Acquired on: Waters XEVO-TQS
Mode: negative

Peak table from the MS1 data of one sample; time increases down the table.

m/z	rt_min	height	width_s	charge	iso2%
298.708	8.97	1.0e7	22	-	-
353.135	8.97	7.4e6	18	-	-
298.580	9.01	1.1e7	31	-	-
178.321	9.01	1.0e7	27	-	-
126.961	9.01	9.5e6	24	-	-
396.611	9.01	9.3e6	31	-	-
169.868	9.01	9.2e6	14	-	-
322.848	9.01	8.6e6	41	-	-
645.348	9.01	8.2e6	14	-	-
247.353	9.01	8.0e6	20	-	-
645.156	9.01	7.7e6	22	-	-
298.516	9.04	1.4e7	33	-	-
135.351	9.04	1.4e7	84	-	-
395.778	9.04	1.3e7	51	-	-
226.990	9.04	1.1e7	33	-	-
147.134	9.04	1.1e7	73	-	-
296.531	9.04	1.1e7	27	-	-
146.622	9.04	1.1e7	59	-	-
393.217	9.04	1.0e7	22	-	-
146.686	9.04	9.3e6	59	-	-
645.604	9.04	8.6e6	24	-	-
156.356	9.04	8.6e6	22	-	-
126.769	9.04	7.8e6	18	-	-
395.842	9.07	1.3e7	51	-	-
313.628	9.07	1.3e7	41	-	-
126.897	9.07	1.2e7	27	-	-
226.926	9.07	1.2e7	84	-	-
247.417	9.07	1.2e7	29	-	-
213.350	9.07	1.1e7	33	-	-
226.734	9.07	1.0e7	39	-	-
393.025	9.07	9.1e6	14	-	-
226.477	9.07	8.1e6	14	-	-
146.814	9.11	1.2e7	67	-	-
691.443	9.11	1.2e7	33	-	-
691.251	9.11	1.1e7	33	-	-
126.833	9.11	1.1e7	22	-	-
691.123	9.11	1.1e7	37	-	-
691.571	9.14	1.3e7	35	-	-
691.891	9.14	1.0e7	8	-	-
691.187	9.14	1.0e7	33	-	-
